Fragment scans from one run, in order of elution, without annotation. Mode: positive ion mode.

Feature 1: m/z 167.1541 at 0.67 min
Product m/z:
84.9602; 102.9705; 120.0809; 120.9809; 121.0843; 125.9862; 128.0191; 143.9966; 146.0296; 167.1541
Abund:
999; 232; 56; 101; 27; 44; 62; 65; 39; 213

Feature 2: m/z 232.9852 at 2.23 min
Product m/z:
59.9799; 86.0968; 93.8945; 113.9639; 125.9358; 133.8924; 142.1094; 153.0285; 154.0318; 164.9204; 179.1061; 232.9852
Abund:
26; 34; 33; 48; 160; 31; 39; 999; 99; 75; 32; 827

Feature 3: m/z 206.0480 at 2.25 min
Product m/z:
58.0658; 58.9285; 80.9483; 84.9602; 94.9376; 102.9708; 104.1338; 116.0530; 120.9807; 125.9860; 131.8615; 143.9965; 181.9693; 184.9697
Abund:
81; 47; 97; 999; 65; 120; 54; 117; 74; 264; 56; 415; 62; 120

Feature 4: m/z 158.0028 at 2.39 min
Product m/z:
55.9352; 70.9585; 72.0814; 72.9377; 78.9976; 88.9689; 90.9481; 90.9771; 95.0859; 97.0080; 98.0968; 105.9350; 106.9922; 107.9507; 111.9686; 113.9639; 114.9716; 125.0026; 125.9610; 128.9508; 130.0079; 131.9742; 135.9453; 141.9585; 146.9612; 149.9845; 153.9557; 158.0028
Abund:
349; 28; 72; 91; 152; 94; 162; 139; 22; 454; 47; 23; 877; 115; 32; 510; 39; 999; 77; 482; 30; 228; 235; 54; 186; 24; 67; 38

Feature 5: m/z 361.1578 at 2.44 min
Product m/z:
56.9331; 80.9484; 90.9771; 119.1000; 134.0966; 137.8622; 150.8356; 158.9640; 164.9207; 178.2040; 226.9515; 254.1548; 297.1599; 319.1976; 330.9279
Abund:
52; 401; 999; 58; 77; 67; 69; 322; 182; 85; 79; 127; 264; 86; 73

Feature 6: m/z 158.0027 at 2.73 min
Product m/z:
55.9352; 70.0658; 70.9585; 72.0814; 72.9377; 78.9976; 88.9689; 90.9482; 90.9770; 97.0080; 98.0968; 106.9922; 107.9506; 111.9686; 113.9638; 114.0916; 114.9715; 115.1230; 125.0025; 125.9611; 128.9508; 130.0079; 131.9741; 135.9453; 141.9585; 146.9612; 153.9557
Abund:
285; 48; 31; 128; 96; 139; 60; 75; 224; 450; 85; 842; 104; 22; 466; 26; 26; 27; 999; 65; 362; 24; 178; 167; 23; 145; 45

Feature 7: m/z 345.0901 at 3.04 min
Product m/z:
51.0775; 62.0307; 70.8789; 72.8830; 80.9484; 90.9770; 122.0601; 123.0636; 140.8462; 206.8808; 214.0949; 220.0344; 283.1634; 292.2649; 345.0900
Abund:
28; 36; 36; 36; 313; 121; 999; 38; 41; 37; 41; 260; 40; 39; 563

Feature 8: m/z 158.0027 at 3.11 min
Product m/z:
55.9351; 70.0657; 72.0814; 72.9377; 78.9976; 88.9689; 90.9481; 90.9771; 97.0079; 98.0968; 106.9922; 107.9506; 111.9684; 113.9638; 115.1231; 115.9796; 125.0025; 125.9611; 128.9508; 130.0079; 131.9742; 135.9453; 141.1384; 141.9584; 146.9611; 148.0190; 153.9558; 158.0027
Abund:
191; 46; 132; 87; 121; 61; 83; 389; 440; 76; 907; 62; 24; 297; 36; 30; 999; 59; 369; 26; 156; 184; 35; 47; 96; 24; 71; 46

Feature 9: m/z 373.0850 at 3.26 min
Product m/z:
52.9169; 79.9078; 80.9485; 87.0784; 90.9770; 125.8813; 150.0548; 151.0580; 153.8924; 168.9042; 316.1561; 373.0845
Abund:
50; 59; 94; 77; 794; 54; 999; 84; 62; 52; 83; 519

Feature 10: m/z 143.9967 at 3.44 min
Product m/z:
55.0549; 56.9655; 58.0658; 62.9297; 72.0813; 84.9601; 85.0766; 86.0968; 97.0080; 98.0604; 98.0968; 100.1124; 101.1157; 102.0133; 102.9706; 103.9558; 114.1153; 115.1186; 120.0236; 120.9810; 121.9662; 122.0193
Abund:
28; 24; 40; 43; 178; 507; 27; 22; 40; 22; 29; 999; 40; 21; 110; 78; 398; 41; 162; 47; 291; 59

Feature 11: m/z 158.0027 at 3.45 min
Product m/z:
55.9351; 70.0657; 72.0813; 72.9377; 78.9975; 86.0968; 88.9687; 90.9481; 90.9770; 95.0858; 97.0079; 98.0967; 106.9921; 107.9505; 108.9587; 111.9686; 112.0760; 113.1075; 113.9638; 114.0916; 125.0025; 125.9610; 128.9507; 130.0079; 131.9742; 135.9451; 146.9611; 153.9557
Abund:
191; 65; 146; 47; 161; 23; 31; 94; 622; 38; 536; 122; 804; 55; 25; 29; 25; 30; 298; 26; 999; 31; 222; 29; 149; 142; 114; 53

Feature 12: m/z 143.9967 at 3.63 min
Product m/z:
56.9656; 58.0659; 62.9298; 72.0814; 84.9602; 85.0291; 85.0767; 97.0081; 98.0605; 98.0969; 100.1124; 101.1159; 102.9705; 103.9559; 114.1153; 115.1188; 120.0236; 120.9811; 121.9662; 122.0193
Abund:
23; 46; 53; 180; 441; 29; 29; 35; 28; 38; 999; 38; 83; 75; 333; 33; 151; 33; 422; 57

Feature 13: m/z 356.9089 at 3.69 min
Product m/z:
60.9669; 65.9252; 82.9453; 90.9771; 96.9222; 126.1142; 140.0826; 220.9342; 238.9460; 288.9218
Abund:
47; 47; 69; 999; 186; 53; 57; 695; 61; 192

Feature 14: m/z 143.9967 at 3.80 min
Product m/z:
55.0550; 58.0658; 62.9297; 72.0814; 79.0184; 84.9602; 85.0290; 85.0765; 97.0079; 98.0604; 98.0968; 100.1124; 101.1157; 102.0132; 102.9705; 103.9559; 114.1153; 115.1189; 120.0236; 120.9809; 121.9662; 122.0194
Abund:
22; 49; 53; 180; 35; 460; 21; 23; 33; 31; 47; 999; 28; 24; 88; 118; 342; 32; 116; 57; 403; 58

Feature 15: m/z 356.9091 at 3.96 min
Product m/z:
58.9903; 80.9483; 82.9454; 90.9771; 96.9221; 109.0203; 220.9341; 227.7648; 288.9211; 293.1748; 304.8915; 313.0028
Abund:
41; 145; 44; 999; 81; 42; 648; 46; 257; 51; 49; 48

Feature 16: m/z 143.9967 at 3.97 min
Product m/z:
55.0550; 58.0659; 62.9297; 72.0814; 79.0184; 84.9602; 85.0765; 88.0236; 97.0080; 98.0604; 98.0968; 100.1124; 101.1156; 102.9706; 103.9559; 114.1153; 115.1188; 120.0237; 120.9811; 121.9663; 122.0194
Abund:
21; 65; 68; 178; 36; 380; 31; 22; 21; 32; 42; 999; 23; 87; 128; 300; 25; 82; 30; 533; 48

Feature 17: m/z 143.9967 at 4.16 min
Product m/z:
58.0658; 62.9297; 72.0813; 79.0184; 84.9602; 88.0236; 97.0080; 98.0604; 98.0967; 100.1124; 101.1158; 102.9705; 103.9558; 114.1153; 120.0237; 120.9811; 121.9662; 122.0193
Abund:
34; 100; 139; 33; 330; 41; 25; 29; 46; 999; 30; 63; 157; 199; 77; 31; 610; 58

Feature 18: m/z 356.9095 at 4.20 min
Product m/z:
80.9483; 82.9454; 86.9925; 90.9770; 96.9223; 158.1089; 220.9342; 231.2517; 288.9216; 301.1639
Abund:
73; 65; 59; 999; 46; 44; 681; 49; 271; 54

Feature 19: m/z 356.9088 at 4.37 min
Product m/z:
62.9824; 69.0931; 80.9483; 82.9453; 90.9770; 96.9223; 109.8872; 193.8621; 220.9343; 243.9159; 279.0729; 288.9211; 311.0947; 352.2391
Abund:
37; 34; 116; 43; 999; 56; 40; 44; 576; 40; 43; 182; 50; 41

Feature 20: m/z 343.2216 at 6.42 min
Product m/z:
51.9212; 80.9484; 82.9454; 90.9770; 96.9000; 105.0340; 118.1122; 128.9534; 140.0681; 158.9640; 163.0754; 216.9225; 225.0315; 343.2216
Abund:
27; 574; 177; 511; 36; 53; 41; 35; 150; 60; 105; 93; 50; 999

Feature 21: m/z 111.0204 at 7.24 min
Product m/z:
68.0502; 69.0455; 70.0295; 70.0533; 70.0657; 71.0611; 83.0609; 85.0766; 87.0045; 87.9235; 88.0047; 89.0024; 90.0012; 95.0609; 96.0097; 96.0564; 97.0099; 98.0076; 98.9619; 106.0153
Abund:
50; 86; 45; 33; 182; 43; 63; 21; 229; 22; 999; 484; 40; 38; 26; 23; 635; 296; 35; 31

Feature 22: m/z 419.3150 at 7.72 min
Product m/z:
57.0706; 71.0861; 72.0895; 85.1017; 149.0232; 150.0265
Abund:
215; 395; 28; 255; 999; 91

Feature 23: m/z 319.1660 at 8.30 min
Product m/z:
90.9770; 182.8943; 184.8887; 213.1129; 252.8760; 319.1660
Abund:
50; 12; 504; 18; 89; 999

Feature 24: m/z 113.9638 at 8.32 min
Product m/z:
55.0549; 56.0503; 59.0611; 62.0244; 67.0297; 68.0501; 69.0453; 69.0705; 70.0658; 71.0297; 72.0285; 72.0814; 72.9377; 73.0402; 73.0766; 74.0606; 80.0349; 81.0337; 83.0380; 86.0606; 90.0012; 90.9481; 91.0010; 96.0812; 99.0064; 100.0062; 100.0246; 108.0116
Abund:
37; 21; 75; 48; 30; 34; 32; 21; 49; 999; 134; 243; 69; 23; 79; 38; 294; 36; 29; 20; 555; 39; 293; 23; 458; 265; 78; 30

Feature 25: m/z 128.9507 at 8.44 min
Product m/z:
77.9993; 86.0068; 87.0045; 96.0096; 111.9685; 112.9669; 113.9638
Abund:
64; 58; 999; 127; 45; 29; 638

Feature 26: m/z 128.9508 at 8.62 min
Product m/z:
77.9992; 86.0068; 87.0045; 96.0097; 97.0080; 111.9685; 113.9638
Abund:
80; 55; 999; 136; 26; 44; 667

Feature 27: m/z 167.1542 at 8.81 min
Product m/z:
84.9602; 102.9705; 118.0350; 120.9809; 125.9863; 126.9718; 128.0192; 143.9666; 143.9966; 146.0296; 167.1541
Abund:
999; 231; 23; 112; 49; 28; 42; 31; 63; 65; 208

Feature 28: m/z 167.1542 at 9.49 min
Product m/z:
84.9602; 102.9705; 120.9809; 125.9864; 126.9720; 128.0191; 143.9966; 146.0296; 167.1541
Abund:
999; 228; 72; 41; 23; 61; 55; 52; 238

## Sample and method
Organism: Homo sapiens
Instrument: Q Exactive
Run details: material: blood plasma
Title: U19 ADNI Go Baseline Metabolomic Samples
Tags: plasma
